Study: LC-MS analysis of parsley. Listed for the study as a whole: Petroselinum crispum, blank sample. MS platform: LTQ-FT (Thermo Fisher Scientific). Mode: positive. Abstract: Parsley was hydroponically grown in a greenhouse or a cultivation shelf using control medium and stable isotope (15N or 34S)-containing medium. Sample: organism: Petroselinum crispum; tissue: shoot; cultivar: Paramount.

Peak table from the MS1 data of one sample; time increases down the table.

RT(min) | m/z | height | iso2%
14.22 | 222.060 | 3.1e4 | -
14.25 | 1104.987 | 2.6e4 | -
14.27 | 650.009 | 3.5e4 | -
14.27 | 347.082 | 3.0e4 | -
14.27 | 480.446 | 2.4e4 | -
14.27 | 736.674 | 2.3e4 | -
14.30 | 237.060 | 1.1e5 | -
14.33 | 242.990 | 1.1e5 | 9
14.33 | 613.912 | 2.6e4 | -
14.33 | 690.649 | 2.4e4 | -
14.40 | 222.061 | 1.0e5 | -
14.43 | 585.106 | 9.7e4 | -
14.43 | 183.086 | 7.0e4 | -
14.43 | 447.017 | 4.1e4 | -
14.43 | 649.217 | 2.2e4 | -
14.50 | 222.061 | 1.1e5 | -
14.50 | 564.176 | 8.7e4 | -
14.60 | 355.082 | 2.4e4 | -
14.63 | 613.918 | 2.2e4 | -
14.74 | 526.221 | 2.9e4 | -
14.74 | 581.614 | 2.9e4 | -
14.74 | 357.147 | 2.8e4 | -
14.74 | 650.035 | 2.7e4 | -
14.74 | 613.924 | 2.2e4 | -
14.74 | 480.464 | 2.1e4 | -
14.87 | 493.171 | 6.0e4 | -
14.87 | 581.622 | 2.5e4 | -
14.87 | 650.045 | 2.4e4 | -
14.87 | 526.233 | 2.2e4 | -
14.91 | 702.265 | 3.9e4 | -
14.94 | 650.022 | 2.2e4 | -
15.04 | 723.194 | 2.5e4 | -
15.13 | 210.060 | 2.7e4 | -
15.16 | 230.989 | 2.5e4 | 23
15.20 | 526.215 | 2.3e4 | -
15.23 | 230.990 | 6.8e4 | 9
15.23 | 581.596 | 2.4e4 | -
15.23 | 526.206 | 2.3e4 | -
15.27 | 210.061 | 6.6e4 | -
15.27 | 581.627 | 2.8e4 | -
15.30 | 589.069 | 3.5e4 | -
15.33 | 210.060 | 7.8e4 | -
15.37 | 230.990 | 7.1e4 | -
15.40 | 210.061 | 8.1e4 | -
15.40 | 552.176 | 2.5e4 | -
15.40 | 423.017 | 2.5e4 | 19
15.43 | 438.980 | 2.7e4 | -
15.43 | 573.106 | 2.6e4 | -
15.43 | 526.230 | 2.5e4 | -
15.46 | 650.043 | 2.6e4 | -
15.46 | 581.618 | 2.5e4 | -
15.48 | 183.086 | 4.5e4 | -
15.75 | 650.052 | 2.2e4 | -
15.91 | 183.086 | 4.7e4 | -
16.41 | 183.086 | 4.2e4 | -
16.69 | 183.086 | 4.5e4 | -
17.03 | 183.086 | 3.6e4 | -
17.40 | 183.086 | 3.7e4 | -
17.65 | 183.086 | 3.8e4 | -
18.06 | 183.086 | 3.7e4 | -
18.66 | 183.086 | 3.5e4 | -
18.66 | 525.194 | 2.1e4 | -
18.99 | 183.086 | 3.4e4 | -
19.66 | 183.086 | 3.5e4 | -
19.83 | 183.086 | 2.9e4 | -
19.97 | 481.204 | 3.0e4 | -
20.03 | 183.086 | 3.1e4 | -
20.31 | 522.202 | 4.6e4 | -
20.34 | 183.086 | 3.2e4 | -
20.48 | 481.204 | 4.6e4 | -
20.48 | 337.089 | 2.2e4 | -
20.51 | 316.160 | 8.2e4 | -
20.55 | 284.097 | 2.1e4 | -
20.58 | 607.208 | 1.1e5 | -
20.58 | 624.234 | 6.6e4 | -
20.58 | 356.118 | 4.7e4 | -
20.58 | 449.182 | 4.6e4 | -
20.58 | 581.610 | 2.9e4 | -
20.58 | 650.035 | 2.8e4 | -
20.58 | 526.223 | 2.7e4 | -
20.58 | 339.092 | 2.4e4 | -
20.61 | 649.166 | 1.1e5 | -
20.61 | 671.095 | 1.1e5 | -
20.61 | 575.156 | 7.7e4 | -
20.61 | 387.145 | 7.6e4 | -
20.61 | 917.281 | 7.0e4 | -
20.61 | 638.213 | 3.7e4 | -
20.61 | 741.251 | 3.6e4 | -
20.61 | 670.098 | 3.5e4 | -
20.61 | 183.086 | 3.5e4 | -
20.61 | 265.081 | 3.3e4 | -
20.61 | 579.198 | 3.2e4 | -
20.61 | 547.172 | 2.8e4 | -
20.61 | 581.600 | 2.7e4 | -
20.61 | 526.210 | 2.7e4 | -
20.61 | 621.187 | 2.5e4 | -
20.61 | 650.025 | 2.3e4 | -
20.61 | 254.123 | 2.2e4 | -
20.64 | 581.590 | 2.2e4 | -
20.67 | 419.167 | 2.3e4 | -
20.83 | 387.105 | 9.8e4 | -
20.83 | 222.061 | 4.7e4 | -
20.89 | 222.061 | 3.6e4 | -
20.89 | 210.060 | 3.4e4 | -
20.89 | 437.972 | 2.1e4 | -
20.93 | 210.061 | 5.2e4 | -
20.93 | 375.105 | 4.4e4 | -
21.10 | 314.144 | 3.6e4 | -
21.13 | 479.188 | 3.6e4 | -
21.30 | 183.086 | 2.6e4 | -
21.50 | 333.131 | 8.0e4 | -
21.70 | 256.139 | 2.7e4 | -
21.77 | 371.204 | 2.4e4 | -
22.20 | 183.086 | 2.4e4 | -
22.65 | 226.128 | 2.2e4 | -
22.83 | 310.074 | 2.5e4 | -
23.03 | 307.079 | 2.9e4 | 10
23.14 | 314.181 | 2.2e4 | -
23.24 | 183.086 | 2.5e4 | -
24.14 | 183.086 | 2.5e4 | -
24.24 | 497.272 | 3.8e4 | -
24.27 | 413.227 | 2.2e4 | -
24.31 | 581.593 | 2.6e4 | -
24.31 | 526.206 | 2.4e4 | -
24.31 | 650.012 | 2.3e4 | -
24.34 | 581.602 | 2.7e4 | -
24.34 | 526.213 | 2.4e4 | -
24.38 | 385.219 | 4.9e4 | -
24.38 | 650.044 | 3.1e4 | -
24.38 | 613.934 | 2.4e4 | -
24.41 | 581.612 | 3.3e4 | -
24.41 | 650.035 | 3.0e4 | -
24.41 | 480.465 | 2.2e4 | -
24.48 | 383.204 | 7.9e4 | -
24.48 | 445.240 | 4.3e4 | -
24.48 | 526.223 | 3.3e4 | -
24.48 | 613.923 | 2.6e4 | -
24.48 | 399.199 | 2.5e4 | -
24.72 | 183.078 | 2.4e4 | -
24.72 | 183.077 | 2.1e4 | -
24.75 | 183.078 | 4.7e4 | -
24.82 | 495.220 | 3.1e4 | -
24.82 | 183.086 | 2.2e4 | -
24.85 | 183.078 | 8.7e4 | -
24.85 | 581.624 | 2.5e4 | -
24.89 | 183.078 | 1.1e5 | -
24.89 | 351.105 | 4.7e4 | 10
24.89 | 573.194 | 3.6e4 | -
24.89 | 365.149 | 2.2e4 | -
24.92 | 547.251 | 4.8e4 | -
24.92 | 256.139 | 3.2e4 | -
25.08 | 358.207 | 4.8e4 | -
25.18 | 503.246 | 2.7e4 | -
25.21 | 542.115 | 2.4e4 | -
25.27 | 526.206 | 2.4e4 | -
25.27 | 650.015 | 2.1e4 | -
25.31 | 509.235 | 3.0e4 | -
25.31 | 383.204 | 2.3e4 | -
25.34 | 445.240 | 6.5e4 | -
25.34 | 581.603 | 2.5e4 | -
25.34 | 526.213 | 2.5e4 | -
25.38 | 526.224 | 2.3e4 | -
25.38 | 581.612 | 2.2e4 | -
25.41 | 497.272 | 2.6e4 | -
25.62 | 649.218 | 4.3e4 | -
25.62 | 666.244 | 4.0e4 | -
25.62 | 485.093 | 2.6e4 | -
25.65 | 330.176 | 2.3e4 | -
25.65 | 183.086 | 2.2e4 | -
25.72 | 358.207 | 6.0e4 | -
25.72 | 270.155 | 2.7e4 | -
25.79 | 382.207 | 4.8e4 | -
25.86 | 358.170 | 5.3e4 | -
25.89 | 680.223 | 5.2e4 | 5
25.93 | 663.197 | 2.4e4 | -
26.03 | 183.086 | 2.2e4 | -
26.07 | 297.208 | 1.0e5 | -
26.07 | 394.170 | 3.7e4 | -
26.24 | 405.131 | 2.1e4 | -
26.35 | 385.139 | 3.5e4 | 11
26.38 | 268.139 | 2.4e4 | -
26.45 | 423.108 | 3.1e4 | -
26.48 | 358.207 | 9.6e4 | -
26.48 | 330.176 | 9.3e4 | -
26.48 | 351.105 | 8.8e4 | 8
26.48 | 335.131 | 3.0e4 | -
26.48 | 313.149 | 2.6e4 | -
26.63 | 282.155 | 4.2e4 | -
26.73 | 408.150 | 2.8e4 | -
26.76 | 485.094 | 3.6e4 | -
26.94 | 542.115 | 6.7e4 | -
27.04 | 394.170 | 7.8e4 | -
27.25 | 314.144 | 5.0e4 | -
27.49 | 239.058 | 4.7e4 | -
27.49 | 321.094 | 4.3e4 | -
27.59 | 239.058 | 6.1e4 | 6
27.62 | 351.087 | 1.0e5 | 5
27.62 | 603.232 | 2.4e4 | -
27.62 | 665.177 | 2.2e4 | -
27.72 | 414.197 | 5.5e4 | -
